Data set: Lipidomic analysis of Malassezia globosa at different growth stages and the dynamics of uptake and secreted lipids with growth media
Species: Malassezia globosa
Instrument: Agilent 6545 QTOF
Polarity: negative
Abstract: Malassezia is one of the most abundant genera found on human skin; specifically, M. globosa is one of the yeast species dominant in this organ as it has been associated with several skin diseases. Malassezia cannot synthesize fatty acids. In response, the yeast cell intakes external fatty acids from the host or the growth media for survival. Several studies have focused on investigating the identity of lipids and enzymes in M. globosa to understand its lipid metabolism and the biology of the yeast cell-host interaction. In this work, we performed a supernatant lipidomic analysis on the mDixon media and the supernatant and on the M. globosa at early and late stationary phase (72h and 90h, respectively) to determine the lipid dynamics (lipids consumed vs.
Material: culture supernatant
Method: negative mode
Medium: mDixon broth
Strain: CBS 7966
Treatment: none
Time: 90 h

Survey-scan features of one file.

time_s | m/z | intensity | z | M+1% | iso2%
5 | 203.017 | 1.4e3 | - | - | -
19 | 178.017 | 1.2e3 | - | - | -
20 | 135.005 | 1.5e3 | - | - | -
21 | 255.234 | 1.0e3 | - | - | -
22 | 176.020 | 1.1e3 | - | - | -
22 | 202.019 | 1.2e3 | - | - | -
23 | 105.017 | 1.1e3 | - | - | -
25 | 107.025 | 1.8e3 | - | - | -
25 | 175.022 | 1.2e3 | - | - | -
26 | 221.024 | 1.1e3 | - | - | -
28 | 107.013 | 1.1e3 | - | - | -
30 | 132.879 | 9.6e2 | - | - | -
31 | 204.017 | 1.5e3 | - | - | -
31 | 157.015 | 9.4e2 | - | - | -
32 | 134.008 | 1.2e3 | - | - | -
33 | 179.013 | 1.5e3 | - | - | -
35 | 221.800 | 1.4e3 | - | - | -
35 | 135.005 | 1.1e3 | - | - | -
37 | 221.025 | 1.1e3 | - | - | -
37 | 138.860 | 9.4e2 | - | - | -
38 | 130.017 | 1.9e3 | - | - | -
40 | 1161.614 | 1.0e3 | - | - | -
40 | 1266.702 | 1.9e3 | 1 | 19 | -
40 | 182.989 | 1.4e3 | - | - | -
40 | 157.872 | 1.4e3 | - | - | -
40 | 157.012 | 1.3e3 | - | - | -
40 | 1293.693 | 1.2e3 | - | - | -
40 | 774.908 | 1.2e3 | 1 | 58 | -
40 | 1249.668 | 1.0e3 | - | - | -
40 | 1205.640 | 9.8e2 | 1 | 68 | -
41 | 648.945 | 2.3e3 | 1 | 43 | -
41 | 1089.594 | 2.0e3 | 1 | 77 | -
41 | 742.879 | 1.5e3 | - | - | -
41 | 150.941 | 1.1e3 | - | - | -
41 | 588.979 | 9.3e2 | - | - | -
41 | 1309.724 | 2.5e3 | 1 | 67 | 33
41 | 955.971 | 2.4e3 | 1 | 26 | 45
41 | 1353.749 | 2.0e3 | 1 | 74 | 24
41 | 622.945 | 2.0e3 | 1 | 38 | 28
41 | 1441.803 | 1.2e3 | 1 | 63 | -
41 | 180.973 | 1.2e3 | - | - | -
41 | 788.924 | 9.3e2 | - | - | -
41 | 952.901 | 9.2e2 | - | - | -
41 | 682.913 | 2.1e3 | 1 | 50 | 48
41 | 668.897 | 2.0e3 | 1 | 44 | 40
41 | 1397.779 | 1.8e3 | 1 | 68 | -
41 | 1045.567 | 1.6e3 | - | - | -
41 | 116.026 | 1.5e3 | - | - | -
41 | 754.864 | 1.5e3 | 1 | 51 | 46
41 | 1001.540 | 1.3e3 | 1 | 52 | -
41 | 608.931 | 1.3e3 | - | - | -
41 | 851.452 | 1.2e3 | - | - | -
41 | 662.871 | 1.2e3 | 1 | 49 | -
41 | 763.398 | 1.2e3 | 1 | 51 | -
41 | 860.870 | 9.5e2 | 1 | 55 | 54
41 | 846.892 | 9.5e2 | 1 | 70 | 81
42 | 708.912 | 2.4e3 | 1 | 56 | 46
42 | 215.005 | 2.3e3 | - | - | -
42 | 339.201 | 1.9e3 | - | - | -
42 | 155.874 | 1.8e3 | - | - | -
42 | 834.874 | 1.2e3 | - | - | -
42 | 216.934 | 1.1e3 | - | - | -
42 | 938.884 | 1.0e3 | - | - | -
42 | 675.347 | 1.0e3 | - | - | -
42 | 768.879 | 1.2e3 | - | - | -
42 | 807.426 | 1.1e3 | 1 | 52 | -
42 | 719.372 | 1.1e3 | 1 | 56 | -
42 | 650.945 | 1.0e3 | - | - | -
42 | 121.041 | 9.8e2 | - | - | -
42 | 167.931 | 9.4e2 | - | - | -
42 | 140.026 | 9.4e2 | - | - | -
42 | 487.307 | 1.3e3 | - | - | -
42 | 334.938 | 1.3e3 | - | - | -
42 | 199.023 | 1.2e3 | - | - | -
42 | 113.024 | 1.2e3 | - | - | -
42 | 141.021 | 1.1e3 | - | - | -
43 | 311.170 | 1.8e3 | 1 | 28 | -
43 | 107.025 | 1.5e3 | - | - | -
43 | 174.001 | 1.2e3 | - | - | -
43 | 218.931 | 9.3e2 | - | - | -
44 | 115.021 | 1.8e3 | - | - | -
44 | 216.013 | 1.0e3 | - | - | -
44 | 119.050 | 1.2e3 | - | - | -
44 | 132.013 | 1.8e3 | - | - | -
44 | 130.017 | 1.6e3 | - | - | -
44 | 203.036 | 1.6e3 | - | - | -
45 | 131.014 | 1.6e3 | - | - | -
45 | 135.005 | 1.3e3 | - | - | -
45 | 225.796 | 1.4e3 | - | - | -
45 | 153.016 | 1.0e3 | - | - | -
45 | 170.833 | 1.4e3 | - | - | -
46 | 223.798 | 2.4e3 | - | - | -
46 | 169.834 | 1.3e3 | - | - | -
46 | 1177.647 | 1.2e3 | - | - | -
46 | 172.831 | 1.2e3 | - | - | -
46 | 487.306 | 1.1e3 | - | - | -
46 | 197.995 | 1.0e3 | - | - | -
47 | 348.954 | 2.3e3 | 1 | 33 | 28
47 | 173.082 | 1.7e3 | - | - | -
47 | 131.071 | 1.6e3 | - | - | -
47 | 622.947 | 1.5e3 | 1 | 42 | -
47 | 682.913 | 2.0e3 | 1 | 59 | 40
47 | 182.979 | 1.9e3 | - | - | -
47 | 763.398 | 1.1e3 | 1 | 52 | -
47 | 728.863 | 1.0e3 | 1 | 46 | 41
47 | 786.923 | 9.8e2 | - | - | -
47 | 341.036 | 9.2e2 | - | - | -
47 | 325.018 | 9.2e2 | - | - | -
47 | 648.946 | 1.4e3 | 1 | 51 | -
47 | 289.041 | 1.4e3 | - | - | -
47 | 274.972 | 1.3e3 | - | - | -
47 | 145.087 | 1.2e3 | - | - | -
47 | 1205.639 | 1.1e3 | - | - | -
47 | 938.886 | 9.9e2 | 1 | 73 | 91
48 | 165.056 | 1.8e3 | - | - | -
48 | 1089.592 | 1.1e3 | 1 | 48 | -
48 | 1309.724 | 1.1e3 | - | - | -
48 | 163.909 | 1.1e3 | - | - | -
48 | 754.862 | 1.0e3 | 1 | 56 | -
48 | 768.878 | 1.7e3 | - | - | -
48 | 194.083 | 1.3e3 | - | - | -
48 | 742.880 | 1.0e3 | 1 | 63 | -
48 | 1265.697 | 1.0e3 | - | - | -
49 | 545.004 | 1.2e3 | - | - | -
49 | 138.860 | 1.1e3 | - | - | -
49 | 195.811 | 1.0e3 | - | - | -
49 | 561.018 | 2.4e3 | 1 | 36 | -
49 | 662.961 | 1.3e3 | 1 | 44 | -
49 | 636.962 | 1.3e3 | - | - | -
49 | 558.023 | 1.2e3 | - | - | -
49 | 848.889 | 1.1e3 | - | - | -
49 | 378.992 | 2.1e3 | - | - | -
49 | 673.008 | 1.1e3 | - | - | -
49 | 619.041 | 9.9e2 | - | - | -
50 | 390.013 | 1.3e3 | - | - | -
50 | 148.040 | 1.2e3 | - | - | -
50 | 409.001 | 1.2e3 | - | - | -
50 | 419.023 | 1.2e3 | - | - | -
50 | 387.996 | 1.1e3 | - | - | -
50 | 421.021 | 1.1e3 | - | - | -
50 | 433.024 | 9.8e2 | - | - | -
50 | 408.010 | 9.5e2 | - | - | -
50 | 805.984 | 9.5e2 | - | - | -
50 | 434.020 | 2.1e3 | - | - | -
50 | 407.004 | 1.8e3 | - | - | -
50 | 219.041 | 1.6e3 | - | - | -
50 | 671.010 | 1.2e3 | - | - | -
50 | 421.002 | 1.1e3 | - | - | -
50 | 419.245 | 1.0e3 | - | - | -
50 | 463.015 | 1.0e3 | - | - | -
50 | 591.152 | 9.9e2 | - | - | -
50 | 249.052 | 2.3e3 | - | - | -
50 | 237.052 | 2.2e3 | - | - | -
50 | 438.008 | 2.1e3 | - | - | -
50 | 439.006 | 1.6e3 | - | - | -
50 | 957.607 | 1.5e3 | 1 | 73 | -
50 | 530.112 | 1.4e3 | - | - | -
50 | 122.025 | 1.4e3 | - | - | -
50 | 139.113 | 1.3e3 | - | - | -
50 | 772.317 | 1.1e3 | 1 | 50 | -
50 | 322.043 | 9.5e2 | - | - | -
51 | 768.304 | 2.0e3 | 1 | 47 | -
51 | 794.303 | 2.0e3 | 1 | 76 | 71
51 | 460.272 | 1.9e3 | - | - | -
51 | 696.929 | 1.9e3 | 1 | 40 | 36
51 | 481.116 | 1.8e3 | 1 | 28 | 103
51 | 488.106 | 1.4e3 | - | - | -
51 | 208.098 | 1.3e3 | - | - | -
51 | 357.985 | 1.3e3 | - | - | -
51 | 532.290 | 1.1e3 | - | - | -
51 | 532.111 | 1.0e3 | - | - | -
51 | 307.073 | 9.8e2 | - | - | -
51 | 955.601 | 9.3e2 | 1 | 80 | -
51 | 169.124 | 2.0e3 | - | - | -
51 | 770.314 | 2.0e3 | - | - | -
51 | 937.599 | 1.7e3 | 1 | 51 | 51
51 | 346.006 | 1.4e3 | - | - | -
51 | 269.140 | 1.2e3 | - | - | -
51 | 722.928 | 1.0e3 | - | - | -
51 | 1416.895 | 1.0e3 | - | - | -
51 | 113.097 | 2.2e3 | - | - | -
51 | 527.299 | 1.8e3 | 1 | 35 | -
51 | 183.103 | 1.8e3 | - | - | -
51 | 185.099 | 1.3e3 | - | - | -
51 | 790.495 | 1.0e3 | 1 | 62 | -
52 | 273.172 | 2.1e3 | - | - | -
52 | 285.171 | 9.6e2 | - | - | -
52 | 650.886 | 9.4e2 | - | - | -
52 | 897.617 | 2.2e3 | 1 | 60 | -
52 | 109.041 | 1.6e3 | - | - | -
52 | 935.597 | 1.2e3 | 1 | 72 | -
52 | 351.998 | 1.2e3 | - | - | -
52 | 255.234 | 9.3e2 | - | - | -
52 | 511.304 | 2.3e3 | - | - | -
52 | 119.025 | 1.4e3 | - | - | -
52 | 352.993 | 1.2e3 | - | - | -
53 | 462.994 | 1.5e3 | - | - | -
53 | 464.990 | 1.5e3 | - | - | -
53 | 411.996 | 1.3e3 | - | - | -
53 | 197.118 | 1.1e3 | - | - | -
